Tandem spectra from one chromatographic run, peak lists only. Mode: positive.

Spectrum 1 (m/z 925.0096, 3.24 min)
m/e | 565.9520 | 677.9788 | 789.9921 | 922.0095 | 923.0086
rel_int | 3 | 4 | 5 | 100 | 28

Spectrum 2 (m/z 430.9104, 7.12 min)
m/e | 107.0847 | 119.0844 | 120.0883 | 129.0521 | 135.0793 | 136.0839 | 147.0636 | 158.9641 | 281.1373 | 282.1433 | 295.1216 | 415.2091 | 416.2159
rel_int | 12 | 79 | 16 | 9 | 69 | 4 | 8 | 10 | 28 | 7 | 7 | 100 | 29

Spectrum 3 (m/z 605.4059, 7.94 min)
m/e | 102.0693 | 121.0632 | 124.0791 | 133.0867 | 135.0779 | 147.0802 | 165.0888 | 177.1118 | 193.1197 | 221.1359 | 233.1887 | 234.1985 | 259.2042 | 265.1697 | 277.2152 | 278.2178 | 518.3240 | 532.3146 | 540.8275 | 541.3239 | 596.8970 | 597.3934 | 597.8986 | 598.3967 | 605.4066
rel_int | 9 | 7 | 6 | 17 | 4 | 9 | 11 | 9 | 4 | 5 | 9 | 5 | 4 | 4 | 12 | 6 | 4 | 4 | 6 | 11 | 38 | 25 | 6 | 5 | 100

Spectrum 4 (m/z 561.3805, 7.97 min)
m/e | 102.0664 | 121.0659 | 124.0825 | 133.0860 | 146.0905 | 147.0788 | 155.0970 | 165.0885 | 175.0956 | 177.1128 | 191.1073 | 199.1231 | 209.1197 | 221.1391 | 233.1906 | 234.1910 | 265.1613 | 277.2165 | 278.2195 | 295.6890 | 317.7033 | 321.2363 | 323.7329 | 324.2209 | 345.7342 | 389.7654 | 488.2894 | 496.8045 | 497.3090 | 497.8044 | 552.8657 | 553.3665 | 553.8670 | 554.3648 | 555.3522 | 561.3804
rel_int | 3 | 13 | 4 | 18 | 4 | 6 | 3 | 6 | 3 | 9 | 3 | 5 | 4 | 3 | 22 | 5 | 3 | 11 | 5 | 4 | 5 | 3 | 5 | 3 | 3 | 6 | 3 | 24 | 12 | 4 | 67 | 46 | 13 | 6 | 5 | 100

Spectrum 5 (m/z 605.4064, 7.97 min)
m/e | 121.0664 | 133.0858 | 165.0941 | 177.1124 | 200.9543 | 221.1445 | 233.1893 | 277.2166 | 278.2233 | 518.3011 | 540.8355 | 541.3307 | 541.8333 | 596.8978 | 597.3908 | 597.8942 | 598.3839 | 603.2957 | 605.4069
rel_int | 6 | 26 | 7 | 5 | 4 | 5 | 18 | 11 | 9 | 4 | 8 | 6 | 5 | 42 | 27 | 13 | 8 | 5 | 100

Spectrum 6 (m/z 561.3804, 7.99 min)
m/e | 102.0673 | 117.0932 | 121.0638 | 124.0764 | 133.0852 | 146.0894 | 147.0800 | 155.0983 | 165.0911 | 166.0974 | 177.1135 | 221.1388 | 233.1902 | 234.1902 | 243.1517 | 277.2169 | 278.2150 | 287.1793 | 296.1854 | 317.7056 | 321.2425 | 323.7247 | 345.7377 | 346.2445 | 367.7494 | 411.7807 | 488.2782 | 496.7993 | 497.3004 | 544.3551 | 552.8646 | 553.3671 | 553.8680 | 554.8619 | 555.8442 | 561.3784
rel_int | 7 | 4 | 17 | 5 | 25 | 5 | 6 | 6 | 11 | 6 | 15 | 6 | 17 | 6 | 4 | 23 | 6 | 4 | 4 | 4 | 6 | 5 | 9 | 4 | 4 | 4 | 5 | 28 | 13 | 5 | 69 | 52 | 13 | 5 | 4 | 100

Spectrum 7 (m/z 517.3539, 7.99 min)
m/e | 102.0671 | 121.0643 | 133.0853 | 146.9797 | 147.0797 | 149.0969 | 163.1093 | 165.0907 | 177.1117 | 199.1248 | 209.1152 | 210.1177 | 221.1368 | 233.1896 | 234.1903 | 243.1479 | 252.1628 | 277.2156 | 295.6917 | 309.1911 | 321.2454 | 323.7297 | 333.7027 | 345.7411 | 389.7656 | 452.7784 | 453.2782 | 453.7810 | 459.2496 | 508.8404 | 509.3425 | 509.8432 | 510.3441 | 511.3196 | 511.8198 | 517.3525
rel_int | 4 | 14 | 27 | 4 | 7 | 7 | 4 | 14 | 15 | 6 | 5 | 5 | 8 | 19 | 5 | 6 | 4 | 16 | 5 | 5 | 5 | 12 | 4 | 6 | 4 | 57 | 23 | 11 | 5 | 100 | 54 | 21 | 7 | 5 | 5 | 65

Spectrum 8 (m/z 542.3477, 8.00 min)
m/e | 121.0648 | 124.0813 | 133.0852 | 147.0815 | 155.0958 | 165.0881 | 166.0922 | 177.1103 | 200.9521 | 221.1346 | 233.1907 | 234.1949 | 252.1664 | 259.2072 | 266.1642 | 277.2177 | 278.2208 | 326.2015 | 345.7450 | 361.7206 | 367.7530 | 474.7910 | 475.2947 | 475.7946 | 476.2884 | 487.3253 | 509.8334 | 530.8537 | 531.3547 | 531.8548 | 532.3560 | 533.3255 | 534.3257 | 539.3673 | 539.8671 | 540.3699
rel_int | 18 | 10 | 37 | 15 | 8 | 12 | 7 | 21 | 7 | 12 | 38 | 18 | 10 | 7 | 9 | 22 | 13 | 8 | 16 | 7 | 7 | 35 | 32 | 20 | 10 | 7 | 9 | 62 | 86 | 41 | 11 | 11 | 12 | 48 | 100 | 35

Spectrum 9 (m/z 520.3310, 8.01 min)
m/e | 121.0641 | 133.0848 | 146.0954 | 147.0791 | 165.0897 | 177.1122 | 209.1173 | 219.1225 | 221.1374 | 233.1883 | 234.1929 | 259.2077 | 265.1610 | 274.1765 | 277.2154 | 278.2208 | 296.1851 | 302.2107 | 309.1913 | 367.7527 | 444.2580 | 452.7762 | 453.2785 | 453.7795 | 455.2531 | 459.2439 | 508.8392 | 509.3401 | 509.8412 | 510.3383 | 511.3165 | 511.8131 | 517.3517 | 517.8524 | 518.3516 | 520.3305
rel_int | 21 | 37 | 7 | 16 | 19 | 16 | 9 | 6 | 14 | 31 | 12 | 7 | 6 | 7 | 28 | 17 | 8 | 6 | 9 | 7 | 8 | 44 | 43 | 18 | 10 | 8 | 65 | 100 | 37 | 20 | 8 | 9 | 36 | 74 | 32 | 17

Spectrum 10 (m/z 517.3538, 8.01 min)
m/e | 121.0647 | 124.0786 | 133.0853 | 135.0788 | 147.0789 | 149.0959 | 165.0905 | 175.0940 | 177.1115 | 178.1158 | 199.1241 | 221.1374 | 233.1899 | 234.1905 | 265.1630 | 277.2162 | 278.2172 | 295.6852 | 309.1891 | 313.2729 | 323.7290 | 345.7432 | 444.2676 | 452.7759 | 453.2766 | 453.7853 | 454.2793 | 459.2417 | 461.7755 | 462.2766 | 508.8391 | 509.3404 | 509.8422 | 510.3376 | 511.3314 | 517.3527
rel_int | 26 | 4 | 32 | 5 | 15 | 6 | 14 | 5 | 19 | 4 | 4 | 9 | 37 | 6 | 7 | 13 | 8 | 5 | 4 | 4 | 4 | 5 | 8 | 46 | 35 | 7 | 4 | 7 | 4 | 4 | 100 | 63 | 23 | 6 | 4 | 58

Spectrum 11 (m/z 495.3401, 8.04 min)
m/e | 104.1052 | 121.0647 | 122.0661 | 124.0784 | 133.0863 | 147.0779 | 149.0937 | 150.0662 | 165.0891 | 166.0938 | 177.1119 | 184.0726 | 199.1230 | 209.1169 | 221.1353 | 233.1886 | 234.1933 | 243.1506 | 277.2141 | 301.7169 | 321.2395 | 323.7260 | 345.7468 | 367.7529 | 422.2486 | 422.7529 | 430.7635 | 431.2616 | 431.7666 | 433.2458 | 478.3157 | 486.8264 | 487.3283 | 487.8290 | 488.3279 | 495.3392
rel_int | 9 | 37 | 9 | 6 | 39 | 15 | 7 | 4 | 11 | 5 | 12 | 33 | 6 | 6 | 10 | 35 | 9 | 8 | 20 | 6 | 8 | 11 | 5 | 5 | 7 | 9 | 55 | 37 | 8 | 5 | 4 | 100 | 66 | 20 | 5 | 39

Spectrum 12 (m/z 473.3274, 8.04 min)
m/e | 102.0670 | 121.0635 | 124.0792 | 133.0854 | 134.0893 | 147.0792 | 149.0925 | 165.0897 | 175.0963 | 177.1127 | 191.1081 | 199.1223 | 209.1158 | 221.1369 | 233.1874 | 243.1509 | 265.1630 | 277.2144 | 278.2185 | 295.6868 | 302.2167 | 309.1904 | 323.7262 | 324.2272 | 345.7413 | 367.7581 | 400.2381 | 400.7337 | 408.7512 | 409.2521 | 409.7505 | 464.8120 | 465.3150 | 465.8179 | 467.2938 | 473.3256
rel_int | 5 | 29 | 5 | 26 | 6 | 12 | 5 | 14 | 4 | 16 | 7 | 9 | 6 | 9 | 27 | 7 | 5 | 18 | 6 | 4 | 5 | 9 | 10 | 7 | 10 | 5 | 17 | 9 | 100 | 39 | 9 | 93 | 43 | 17 | 5 | 28

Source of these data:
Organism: Homo sapiens
Instrument: maXis
Study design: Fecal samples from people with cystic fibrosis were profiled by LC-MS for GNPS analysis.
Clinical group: cystic fibrosis
Material: feces
Study: CF Fecal study
